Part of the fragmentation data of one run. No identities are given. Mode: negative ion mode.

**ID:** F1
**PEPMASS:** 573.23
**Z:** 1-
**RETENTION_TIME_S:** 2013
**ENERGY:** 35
527.34 = 999, 555.23 = 21, 491.75 = 20

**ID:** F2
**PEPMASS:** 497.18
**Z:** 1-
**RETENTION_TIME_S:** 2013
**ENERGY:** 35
335.17 = 999, 407.21 = 182, 437.28 = 181,
461.23 = 100, 479.10 = 79, 173.03 = 72,
377.11 = 47, 453.10 = 43, 450.97 = 38,
317.20 = 37, 389.35 = 22, 323.07 = 21

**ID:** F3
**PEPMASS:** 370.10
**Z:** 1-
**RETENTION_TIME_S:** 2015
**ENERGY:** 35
324.17 = 999, 323.15 = 169

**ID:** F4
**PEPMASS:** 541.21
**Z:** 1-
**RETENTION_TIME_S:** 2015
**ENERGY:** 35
379.25 = 999, 481.36 = 192, 451.26 = 149,
523.28 = 113, 361.32 = 75, 421.30 = 70,
199.12 = 56, 503.22 = 39, 259.03 = 39,
497.36 = 31, 511.03 = 30, 216.93 = 28,
453.77 = 26, 433.31 = 23

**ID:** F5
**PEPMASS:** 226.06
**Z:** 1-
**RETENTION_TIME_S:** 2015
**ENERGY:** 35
182.08 = 999, 179.97 = 326, 179.04 = 142,
208.07 = 137, 164.12 = 121, 196.38 = 43,
198.05 = 23

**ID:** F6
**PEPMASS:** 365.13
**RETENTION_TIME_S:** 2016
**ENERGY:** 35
303.20 = 999, 347.23 = 273, 215.10 = 89,
237.10 = 67, 227.01 = 60, 285.13 = 60,
203.12 = 46, 183.05 = 44, 245.13 = 42,
305.14 = 33, 320.34 = 22

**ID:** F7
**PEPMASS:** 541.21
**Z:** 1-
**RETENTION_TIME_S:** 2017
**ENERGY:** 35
379.20 = 999, 451.27 = 220, 361.16 = 116,
481.23 = 110, 198.97 = 66, 421.23 = 58,
523.24 = 47, 503.24 = 45, 497.17 = 34,
217.17 = 25, 389.25 = 20

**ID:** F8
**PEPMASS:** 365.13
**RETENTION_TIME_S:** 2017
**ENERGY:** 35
303.24 = 999, 347.17 = 298, 215.10 = 101,
285.21 = 73, 237.08 = 58, 227.07 = 51,
183.11 = 42, 245.12 = 41, 203.08 = 37,
305.08 = 36, 161.01 = 27, 179.00 = 27

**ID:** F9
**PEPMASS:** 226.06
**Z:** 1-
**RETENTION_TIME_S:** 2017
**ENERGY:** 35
182.06 = 999, 180.05 = 285, 178.92 = 120,
164.09 = 100, 208.03 = 69, 198.16 = 47,
95.88 = 39, 216.98 = 35

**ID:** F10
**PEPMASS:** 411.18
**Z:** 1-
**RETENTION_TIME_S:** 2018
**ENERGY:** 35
366.26 = 999, 365.40 = 499, 321.99 = 147,
292.07 = 113, 352.10 = 53, 231.91 = 47,
202.01 = 35

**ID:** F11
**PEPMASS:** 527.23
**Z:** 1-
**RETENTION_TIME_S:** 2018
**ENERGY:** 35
509.17 = 999, 365.31 = 837, 347.26 = 636,
221.06 = 448, 491.49 = 335, 203.19 = 328,
179.03 = 327, 407.22 = 271, 481.22 = 257,
303.30 = 223, 437.21 = 216, 161.08 = 210,
227.10 = 208, 367.10 = 208, 281.04 = 173,
329.13 = 145, 323.47 = 127, 410.19 = 121,
305.19 = 117, 439.24 = 114, 225.22 = 88,
349.08 = 85, 483.16 = 81, 497.42 = 77,
267.08 = 77, 484.52 = 76, 466.95 = 73,
218.21 = 62

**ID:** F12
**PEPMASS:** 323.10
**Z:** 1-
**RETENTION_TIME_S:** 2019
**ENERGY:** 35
161.00 = 999, 277.14 = 920, 232.97 = 752,
305.11 = 374, 112.92 = 356, 142.99 = 243,
100.96 = 235, 179.04 = 154, 203.05 = 131,
220.98 = 126, 235.11 = 113, 262.88 = 83,
118.94 = 73, 275.07 = 73, 130.83 = 72,
293.19 = 64, 124.95 = 61, 166.99 = 58,
279.07 = 57, 217.07 = 54, 159.03 = 51,
197.06 = 35, 251.11 = 30, 215.08 = 29,
96.82 = 28, 154.99 = 28, 261.20 = 27,
95.04 = 20

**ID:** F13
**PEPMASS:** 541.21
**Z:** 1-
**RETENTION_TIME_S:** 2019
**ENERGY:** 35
379.16 = 999, 481.23 = 290, 451.36 = 188,
199.02 = 125, 361.24 = 103, 523.20 = 88,
421.09 = 75, 503.19 = 45, 217.27 = 42,
496.87 = 35, 505.29 = 35, 509.45 = 32,
433.30 = 22

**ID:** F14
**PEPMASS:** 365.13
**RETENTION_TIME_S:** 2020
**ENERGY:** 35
303.17 = 999, 347.22 = 282, 215.15 = 110,
227.14 = 82, 285.18 = 54, 237.12 = 45,
245.07 = 44, 203.16 = 39, 161.01 = 32,
305.17 = 30, 183.14 = 28, 274.99 = 25

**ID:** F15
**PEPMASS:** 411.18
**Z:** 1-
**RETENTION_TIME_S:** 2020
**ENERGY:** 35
366.29 = 999, 365.23 = 435, 322.10 = 91,
292.04 = 54, 351.87 = 31, 304.13 = 20

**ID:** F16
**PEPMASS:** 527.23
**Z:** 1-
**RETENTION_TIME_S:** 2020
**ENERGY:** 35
365.28 = 999, 509.27 = 984, 178.95 = 636,
347.28 = 492, 221.12 = 490, 160.90 = 457,
481.24 = 409, 202.92 = 199, 245.18 = 185,
467.01 = 180, 507.52 = 171, 303.35 = 166,
184.89 = 142, 467.63 = 139, 367.11 = 135,
172.90 = 129, 262.88 = 127, 491.20 = 116,
504.39 = 106, 287.42 = 95, 463.23 = 86,
191.39 = 82, 408.98 = 77, 346.06 = 74,
300.99 = 67, 167.14 = 66, 279.24 = 65,
437.42 = 61

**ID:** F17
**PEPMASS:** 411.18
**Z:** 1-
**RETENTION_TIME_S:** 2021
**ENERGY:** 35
365.22 = 999

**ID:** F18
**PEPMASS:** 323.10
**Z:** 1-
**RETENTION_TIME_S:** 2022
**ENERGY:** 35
160.93 = 999, 233.12 = 922, 277.19 = 569,
305.10 = 357, 112.96 = 294, 143.04 = 232,
179.00 = 213, 100.94 = 172, 221.12 = 149,
203.12 = 133, 235.14 = 117, 124.96 = 74,
293.17 = 63, 215.00 = 58, 263.06 = 57,
118.97 = 49, 167.04 = 47, 217.17 = 40,
128.99 = 38, 275.18 = 38, 155.08 = 36,
159.10 = 36, 279.18 = 36, 130.97 = 32,
185.03 = 26, 250.84 = 25

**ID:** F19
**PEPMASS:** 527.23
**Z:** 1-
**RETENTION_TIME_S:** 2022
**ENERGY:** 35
365.13 = 999, 509.17 = 919, 178.86 = 548,
161.03 = 521, 220.99 = 289, 303.29 = 285,
203.23 = 262, 407.09 = 183, 481.37 = 174,
262.95 = 172, 467.59 = 144, 437.43 = 132,
419.90 = 127, 227.16 = 126, 347.29 = 124,
491.34 = 123, 436.37 = 102, 482.97 = 100,
184.99 = 92, 317.32 = 80, 190.97 = 80,
183.03 = 79, 455.45 = 72, 439.32 = 65,
293.26 = 63, 245.32 = 62, 483.62 = 62,
367.32 = 61

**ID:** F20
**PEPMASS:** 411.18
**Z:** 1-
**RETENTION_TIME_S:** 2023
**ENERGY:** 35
366.18 = 999, 365.26 = 353, 322.05 = 115,
292.05 = 43, 303.39 = 24, 351.91 = 24

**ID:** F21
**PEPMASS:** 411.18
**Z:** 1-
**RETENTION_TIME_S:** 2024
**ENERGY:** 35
365.26 = 999

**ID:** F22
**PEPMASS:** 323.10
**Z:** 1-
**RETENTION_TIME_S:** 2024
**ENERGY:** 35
161.02 = 999, 232.99 = 829, 277.15 = 576,
305.24 = 330, 142.96 = 309, 112.97 = 303,
100.88 = 224, 178.99 = 143, 221.02 = 114,
203.11 = 104, 263.02 = 88, 293.05 = 83,
125.01 = 70, 275.13 = 61, 235.19 = 55,
167.06 = 49, 130.86 = 46, 197.05 = 46,
217.16 = 42, 118.96 = 38, 155.09 = 34,
279.03 = 34, 128.98 = 33, 159.08 = 32,
96.92 = 30, 261.25 = 25, 148.97 = 22

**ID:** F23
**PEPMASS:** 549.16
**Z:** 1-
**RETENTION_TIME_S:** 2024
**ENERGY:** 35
503.26 = 999, 511.25 = 112, 386.97 = 80,
369.08 = 43, 531.28 = 37, 504.93 = 37,
529.07 = 34, 429.23 = 29, 501.19 = 25,
459.26 = 23, 512.57 = 22, 413.24 = 22,
191.18 = 21, 270.93 = 20

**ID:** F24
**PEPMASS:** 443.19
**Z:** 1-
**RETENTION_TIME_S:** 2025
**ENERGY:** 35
237.09 = 999, 397.23 = 802, 424.29 = 695,
369.36 = 531, 383.34 = 485, 425.27 = 462,
281.22 = 454, 398.78 = 438, 160.99 = 394,
143.05 = 331, 368.31 = 290, 353.22 = 268,
179.16 = 254, 163.17 = 234, 219.19 = 223,
327.79 = 218, 399.43 = 204, 189.08 = 173,
381.40 = 157, 407.13 = 153, 414.52 = 150,
405.36 = 144, 261.29 = 142, 263.24 = 139,
261.95 = 135, 311.32 = 132, 367.16 = 128,
247.34 = 124

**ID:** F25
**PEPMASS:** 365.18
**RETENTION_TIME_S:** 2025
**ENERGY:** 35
303.20 = 999, 347.22 = 324, 215.06 = 91,
237.03 = 60, 227.20 = 59, 285.06 = 58,
178.94 = 52, 203.11 = 50, 161.00 = 44,
305.25 = 40, 112.96 = 35, 143.04 = 34,
245.17 = 30, 183.08 = 26, 225.12 = 23

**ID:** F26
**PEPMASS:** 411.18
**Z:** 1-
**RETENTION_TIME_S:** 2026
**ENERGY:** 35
365.22 = 999

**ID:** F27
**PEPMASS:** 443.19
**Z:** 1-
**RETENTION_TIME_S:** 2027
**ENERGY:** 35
237.24 = 999, 399.20 = 717, 424.13 = 577,
263.13 = 571, 424.99 = 496, 368.20 = 460,
397.19 = 430, 219.14 = 416, 130.95 = 383,
201.13 = 343, 281.27 = 290, 323.21 = 262,
352.87 = 261, 297.24 = 250, 189.11 = 225,
407.24 = 214, 143.02 = 198, 397.96 = 193,
160.97 = 192, 369.49 = 170, 423.06 = 165,
383.48 = 156, 395.15 = 134, 307.08 = 134,
380.25 = 134, 255.18 = 109, 355.34 = 107,
327.46 = 106

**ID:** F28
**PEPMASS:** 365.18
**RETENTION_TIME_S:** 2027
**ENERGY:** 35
303.24 = 999, 347.23 = 290, 215.04 = 111,
203.05 = 66, 178.88 = 65, 285.23 = 59,
227.10 = 57, 245.15 = 49, 237.03 = 45,
305.23 = 42, 160.96 = 40, 183.02 = 26,
143.04 = 23, 131.00 = 21

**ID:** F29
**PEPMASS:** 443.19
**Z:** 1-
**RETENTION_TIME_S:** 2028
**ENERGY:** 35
425.28 = 999, 263.11 = 812, 237.16 = 687,
281.27 = 647, 397.31 = 574, 142.98 = 556,
396.36 = 505, 368.21 = 491, 160.97 = 439,
413.34 = 410, 219.10 = 364, 399.31 = 346,
424.60 = 342, 323.01 = 323, 179.08 = 316,
189.24 = 244, 297.07 = 162, 383.11 = 161,
335.26 = 155, 351.19 = 155, 369.26 = 152,
337.33 = 136, 426.29 = 136, 284.18 = 134,
322.18 = 134, 144.89 = 127, 321.28 = 116,
244.06 = 116

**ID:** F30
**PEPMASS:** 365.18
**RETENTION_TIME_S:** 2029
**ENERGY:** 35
303.19 = 999, 347.21 = 262, 215.12 = 86,
161.02 = 70, 227.07 = 70, 178.98 = 60,
237.14 = 59, 285.23 = 58, 203.17 = 50,
305.26 = 48, 142.89 = 46, 183.14 = 45,
245.20 = 34, 112.98 = 29, 118.99 = 21

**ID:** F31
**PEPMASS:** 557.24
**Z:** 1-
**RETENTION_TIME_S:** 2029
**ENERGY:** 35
511.30 = 999, 395.14 = 801, 217.09 = 235,
359.11 = 185, 539.16 = 180, 467.25 = 167,
377.21 = 143, 437.12 = 130, 483.01 = 124,
497.13 = 117, 485.39 = 109, 513.44 = 99,
399.09 = 96, 506.07 = 80, 349.16 = 79,
335.03 = 71, 527.33 = 68, 333.14 = 60,
413.05 = 59, 495.24 = 58, 379.24 = 57,
365.24 = 57, 397.25 = 41, 165.07 = 39,
521.06 = 39, 244.95 = 38, 302.15 = 38,
512.74 = 36

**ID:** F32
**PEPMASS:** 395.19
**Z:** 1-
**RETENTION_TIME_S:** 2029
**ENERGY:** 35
349.26 = 999, 298.97 = 127, 377.23 = 106,
305.25 = 52, 233.14 = 49, 330.24 = 47,
351.31 = 45, 339.23 = 40, 355.27 = 33,
178.99 = 32, 276.86 = 27, 142.81 = 27,
313.88 = 25, 335.18 = 23, 215.11 = 21,
321.16 = 21

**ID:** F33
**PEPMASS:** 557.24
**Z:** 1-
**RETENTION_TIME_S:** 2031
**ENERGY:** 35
511.38 = 999, 395.25 = 303, 377.27 = 226,
497.33 = 180, 467.11 = 123, 461.24 = 100,
437.35 = 90, 527.29 = 83, 513.32 = 82,
289.01 = 66, 510.78 = 65, 462.18 = 57,
521.20 = 57, 335.07 = 55, 435.32 = 50,
442.64 = 44, 539.42 = 42, 469.03 = 42,
302.36 = 40, 403.24 = 38, 379.16 = 36,
343.72 = 36, 348.17 = 34, 442.00 = 32,
431.09 = 31, 259.09 = 29, 485.25 = 28,
425.47 = 26

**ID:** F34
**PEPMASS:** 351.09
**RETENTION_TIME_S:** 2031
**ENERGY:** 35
305.10 = 999, 323.30 = 57, 307.10 = 38,
333.28 = 30, 286.84 = 23, 143.01 = 23,
179.04 = 21

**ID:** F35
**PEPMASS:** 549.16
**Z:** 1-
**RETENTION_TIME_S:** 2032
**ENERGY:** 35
505.06 = 999, 507.12 = 256, 323.13 = 236,
533.29 = 146, 461.32 = 124, 388.90 = 101,
472.22 = 70, 454.99 = 53, 326.93 = 52,
504.25 = 45, 349.96 = 43, 401.23 = 40,
534.22 = 35, 263.03 = 32, 470.42 = 32,
528.79 = 25, 371.19 = 23, 503.29 = 22,
463.45 = 21, 299.27 = 21

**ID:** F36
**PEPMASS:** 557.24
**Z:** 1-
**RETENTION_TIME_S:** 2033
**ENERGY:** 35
511.36 = 999, 395.32 = 388, 513.43 = 124,
539.26 = 121, 467.23 = 84, 377.20 = 80,
497.45 = 69, 437.05 = 66, 331.61 = 62,
351.34 = 57, 499.33 = 55, 392.29 = 55,
441.41 = 53, 217.18 = 51, 334.74 = 43,
485.43 = 42, 493.33 = 38, 214.66 = 35,
288.26 = 34, 385.05 = 33, 461.08 = 32,
298.08 = 32, 449.31 = 31, 466.22 = 31,
534.93 = 31, 299.12 = 28, 386.23 = 25,
359.11 = 25

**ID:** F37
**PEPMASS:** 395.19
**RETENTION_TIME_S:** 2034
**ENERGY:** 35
349.22 = 999, 299.12 = 110, 377.20 = 72,
335.23 = 60, 305.22 = 53, 233.10 = 39,
179.07 = 36, 351.25 = 27

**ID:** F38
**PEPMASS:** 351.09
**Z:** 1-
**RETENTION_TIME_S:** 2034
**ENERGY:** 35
305.07 = 999, 333.25 = 54, 323.14 = 48,
261.19 = 34, 143.03 = 33, 307.16 = 25,
160.91 = 23, 179.20 = 21

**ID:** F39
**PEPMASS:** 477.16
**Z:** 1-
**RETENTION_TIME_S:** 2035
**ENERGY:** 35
431.17 = 999, 386.16 = 33, 315.28 = 21

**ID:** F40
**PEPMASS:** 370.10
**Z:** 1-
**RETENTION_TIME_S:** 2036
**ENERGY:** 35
324.11 = 999, 323.08 = 147

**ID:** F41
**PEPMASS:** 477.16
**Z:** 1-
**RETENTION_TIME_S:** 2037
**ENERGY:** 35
431.26 = 999, 386.27 = 27, 315.24 = 22

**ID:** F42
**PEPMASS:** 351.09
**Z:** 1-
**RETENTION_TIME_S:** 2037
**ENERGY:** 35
305.05 = 999, 323.15 = 40, 178.91 = 28,
261.13 = 23, 333.24 = 23

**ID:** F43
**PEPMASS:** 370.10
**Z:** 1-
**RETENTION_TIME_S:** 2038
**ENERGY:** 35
324.11 = 999, 323.24 = 251, 307.16 = 25

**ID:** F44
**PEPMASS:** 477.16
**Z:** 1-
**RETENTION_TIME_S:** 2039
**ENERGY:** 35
431.25 = 999, 386.27 = 25

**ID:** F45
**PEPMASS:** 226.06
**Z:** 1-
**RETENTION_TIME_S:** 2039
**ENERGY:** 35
180.04 = 999, 181.88 = 511, 208.29 = 263,
179.08 = 209, 198.00 = 154, 145.96 = 76,
138.10 = 72, 164.39 = 54, 203.97 = 48,
95.96 = 46, 125.72 = 43, 198.91 = 42,
193.95 = 40, 152.43 = 28, 183.08 = 26

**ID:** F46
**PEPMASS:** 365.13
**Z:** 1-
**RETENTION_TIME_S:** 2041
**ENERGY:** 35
303.19 = 999, 347.12 = 261, 215.14 = 101,
227.10 = 67, 285.20 = 58, 237.10 = 50,
183.17 = 34, 245.17 = 21, 225.19 = 21

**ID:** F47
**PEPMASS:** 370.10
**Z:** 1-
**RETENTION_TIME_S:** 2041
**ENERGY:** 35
324.18 = 999, 323.21 = 347, 307.23 = 64,
308.24 = 23

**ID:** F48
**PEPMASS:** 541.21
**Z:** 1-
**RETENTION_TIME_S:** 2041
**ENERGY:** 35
379.20 = 999, 481.36 = 172, 523.06 = 167,
421.27 = 99, 199.19 = 99, 451.19 = 90,
361.27 = 85, 503.19 = 61, 497.85 = 39,
511.32 = 31, 531.91 = 30, 495.02 = 22,
479.65 = 20

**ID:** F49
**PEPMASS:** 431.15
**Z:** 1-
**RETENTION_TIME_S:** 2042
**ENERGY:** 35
269.10 = 999, 160.99 = 188, 251.10 = 157,
385.09 = 94, 387.39 = 89, 412.38 = 75,
323.09 = 75, 178.68 = 65, 209.23 = 61,
371.14 = 56, 413.17 = 54, 410.87 = 48,
221.05 = 37, 124.83 = 35, 341.28 = 34,
343.11 = 31, 389.50 = 27, 409.80 = 26,
375.29 = 22, 261.32 = 22, 369.17 = 22,
328.36 = 21, 311.10 = 21

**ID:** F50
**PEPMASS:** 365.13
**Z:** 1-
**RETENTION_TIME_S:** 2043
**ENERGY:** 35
303.15 = 999, 347.18 = 258, 215.04 = 111,
227.08 = 61, 237.19 = 55, 285.12 = 48,
183.15 = 28, 245.09 = 25

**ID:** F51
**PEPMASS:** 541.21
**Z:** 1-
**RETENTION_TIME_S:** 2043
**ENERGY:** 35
379.29 = 999, 481.21 = 273, 451.27 = 215,
361.16 = 132, 199.11 = 102, 421.30 = 89,
523.32 = 75, 503.30 = 39, 511.22 = 36,
497.34 = 36, 343.46 = 25, 505.47 = 24,
217.19 = 22

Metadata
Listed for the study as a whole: food metagenome, blank sample
MS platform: LTQ-FT (Thermo Fisher Scientific)
Run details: organism: food metagenome; food: Honey
Dataset: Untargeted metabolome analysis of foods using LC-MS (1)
